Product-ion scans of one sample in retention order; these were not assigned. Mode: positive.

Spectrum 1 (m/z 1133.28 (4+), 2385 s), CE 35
m/z	1075.83	1076.45	1079.91	1080.92	1101.62	1105.58	1111.17	1112.05	1112.97	1113.78	1114.62	1115.40	1116.22	1146.63	1175.76	1213.87	1225.85	1237.31	1261.23	1308.65	1314.60	1326.01	1326.94	1347.84	1348.67	1402.73	1421.36	1426.22	1426.97	1429.58	1434.46	1440.48	1473.43	1475.57	1669.29	1670.22
Abundance	13.9	9.1	7.3	24.4	11.6	9.0	5.2	5.6	5.3	47.9	7.9	20.2	5.4	5.1	8.0	10.2	5.6	19.7	7.3	8.5	16.3	6.0	7.9	17.0	18.2	6.2	6.4	7.5	7.4	5.8	14.7	100.0	7.2	6.2	8.4	45.0

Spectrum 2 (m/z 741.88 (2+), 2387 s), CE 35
m/z	358.21	423.31	474.44	487.29	536.42	606.00	640.27	645.93	649.07	650.48	668.18	681.22	698.39	703.12	705.62	711.19	713.10	715.85	720.52	721.15	722.15	723.39	724.54	725.65	777.40	833.81	834.63	858.90	929.11	930.54	947.51	996.64	1043.60	1060.57	1125.76	1254.84
Abundance	19.3	56.3	11.5	15.3	41.1	17.1	10.3	13.4	10.3	17.2	13.1	12.1	14.0	10.1	19.8	10.2	12.9	11.8	38.2	15.1	11.5	100.0	70.8	19.5	9.7	19.6	11.3	13.8	18.3	14.1	15.4	29.5	28.2	26.0	53.6	28.4

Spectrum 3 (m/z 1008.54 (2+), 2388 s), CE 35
m/z	601.56	685.16	714.89	758.56	780.16	836.85	845.46	846.66	932.62	933.71	951.45	952.35	968.55	971.53	972.62	976.60	977.62	978.77	986.35	990.42	991.37	992.31	993.81	1045.64	1046.24	1046.86	1084.71	1085.68	1171.74	1201.82	1203.01	1227.16	1227.79	1238.13	1240.81	1314.91
Abundance	8.5	8.9	11.0	25.2	10.5	89.2	21.7	7.8	54.0	17.9	100.0	14.7	6.9	38.1	19.4	22.5	31.5	12.0	17.2	22.4	36.3	11.1	16.9	50.2	7.6	12.7	23.2	8.9	11.2	55.7	16.5	21.2	13.7	11.1	7.5	16.8

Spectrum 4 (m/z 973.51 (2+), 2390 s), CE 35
m/z	608.38	755.32	802.71	833.34	838.13	868.50	873.74	886.56	913.56	914.60	997.52	1015.59	1016.65	1033.55	1034.54	1060.62	1061.74	1173.69	1320.80	1321.82	1603.96	1604.91
Abundance	4.4	4.5	24.5	3.1	8.9	13.3	6.0	5.9	100.0	21.5	6.8	31.3	7.7	11.9	3.5	32.4	10.3	8.6	22.0	9.4	9.1	4.8

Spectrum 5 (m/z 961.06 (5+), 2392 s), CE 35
m/z	747.18	903.41	911.29	928.62	941.64	1075.07	1076.40	1144.18	1148.65	1204.18	1237.14	1266.17	1304.37	1594.76
Abundance	3.1	21.4	4.3	3.9	3.3	4.3	3.6	9.1	19.7	100.0	4.6	3.8	4.2	6.7

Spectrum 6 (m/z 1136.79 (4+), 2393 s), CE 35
m/z	1075.07	1079.63	1084.19	1100.92	1104.76	1107.75	1108.88	1113.10	1113.82	1114.76	1116.87	1118.60	1119.55	1180.22	1207.46	1217.86	1219.85	1242.00	1265.70	1286.81	1318.91	1319.79	1325.96	1346.33	1347.46	1352.78	1353.80	1407.24	1426.24	1439.17	1440.03	1444.69	1445.33	1660.81	1669.69	1670.53
Abundance	10.4	17.5	39.1	7.3	6.8	10.5	25.8	31.7	27.8	13.0	10.4	8.6	7.3	11.0	7.1	8.9	7.8	16.5	10.7	6.9	33.5	8.1	12.2	7.1	11.2	50.6	8.2	14.1	19.2	26.0	8.3	24.4	100.0	8.5	52.2	28.9

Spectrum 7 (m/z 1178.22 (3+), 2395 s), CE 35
m/z	486.42	629.25	646.34	809.52	1051.61	1066.08	1083.58	1084.21	1117.22	1118.34	1123.93	1133.29	1145.88	1148.45	1152.60	1153.47	1160.40	1161.32	1241.85	1268.68	1269.98	1299.81	1362.97	1410.51	1411.29	1435.81	1444.31	1445.00	1500.71	1507.51	1515.58	1516.19	1524.31	1524.95	1630.00	1693.78
Abundance	19.7	13.6	26.0	25.8	11.5	9.4	14.1	13.7	10.0	9.5	13.3	97.1	11.7	15.6	16.2	14.0	33.7	26.1	27.2	39.6	15.4	9.3	50.3	9.8	10.5	27.3	100.0	47.5	10.9	10.9	29.1	19.0	97.3	61.5	15.0	9.7

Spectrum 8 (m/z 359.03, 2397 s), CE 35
m/z	212.12	229.07	245.12	268.10	269.05	270.04	271.03	286.99	288.02	313.35	314.19	315.05	327.03	340.41	341.09	342.19	343.06	350.06	359.12
Abundance	7.3	5.2	3.1	11.7	12.0	26.0	10.2	5.1	4.3	3.4	3.3	4.1	9.5	23.3	100.0	7.0	3.0	8.4	3.7

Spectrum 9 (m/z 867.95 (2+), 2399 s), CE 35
m/z	300.18	428.38	429.32	524.19	532.96	557.40	575.45	576.47	597.88	606.64	664.20	671.32	699.71	703.45	755.98	817.59	823.25	850.42	977.57	1064.64	1065.65	1160.57	1211.65	1212.78	1289.71	1290.71	1307.17	1307.78	1308.75	1309.74	1326.74	1327.76	1475.76	1476.79	1588.78	1589.83
Abundance	6.9	42.2	9.7	18.5	5.4	7.0	20.6	5.5	16.2	100.0	20.0	11.7	13.3	9.5	5.4	8.9	6.4	9.2	12.6	31.8	14.7	5.6	14.1	6.1	14.4	14.7	5.7	47.8	31.1	7.3	10.5	6.5	13.3	9.2	8.0	6.7

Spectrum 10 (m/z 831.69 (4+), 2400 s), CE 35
m/z	379.76	596.89	639.25	653.12	717.53	758.55	759.68	760.65	773.02	773.69	780.97	797.51	798.30	813.45	814.09	814.70	816.66	818.25	818.90	845.61	881.76	932.51	944.17	1000.42	1001.66	1002.35	1009.48	1033.51	1045.69	1058.19	1058.86	1060.97	1069.07	1108.72	1109.51	1284.11
Abundance	24.6	22.1	23.0	43.4	21.4	74.7	85.5	31.3	37.0	31.2	34.9	24.6	30.3	23.7	34.2	37.4	46.6	68.6	100.0	24.9	23.3	30.5	21.4	30.8	85.8	87.5	47.0	21.5	23.9	38.8	35.0	26.2	32.3	26.5	22.4	34.9

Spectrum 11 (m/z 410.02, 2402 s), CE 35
m/z	156.05	184.03	186.04	199.91	210.06	231.95	263.99	264.97	265.97	350.03	351.10	366.10	380.92	391.01	391.97	393.14
Abundance	5.7	19.5	28.2	30.2	4.3	99.3	28.6	36.2	100.0	51.7	5.1	3.4	3.0	11.0	14.5	7.7

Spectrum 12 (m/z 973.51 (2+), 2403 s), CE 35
m/z	608.28	626.49	755.47	802.71	838.17	868.47	873.61	886.55	913.54	914.59	955.71	956.57	997.67	1015.51	1016.57	1033.57	1034.56	1060.07	1060.68	1061.78	1173.70	1320.70	1321.68	1603.95	1605.06
Abundance	5.0	3.1	4.3	21.8	11.5	11.5	7.2	5.2	100.0	18.9	7.2	4.9	5.6	33.9	6.6	11.6	3.5	4.0	29.9	5.0	9.5	22.8	6.9	10.3	4.1

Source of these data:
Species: Homo sapiens
Mass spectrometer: Thermo LTQ XL
Preparation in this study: Sweat pooled, frozen, lyophilized; SDS-PAGE in 2 gels (175 ug peptides or 2 ug protein), slices excised, in-gel digested, reversed-phase nanoLC-MS/MS (Easy-Spray PepMap) on LTQ XL.
Method: gel loaded with 2ug_Protein
Fraction: gel slice G
Material: sweat
Treatment: exercise on treadmill
This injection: chromatography: Reversed phase; Easy-Spray PepMap 50µm x 150µm, 100Å, 2µm
Project: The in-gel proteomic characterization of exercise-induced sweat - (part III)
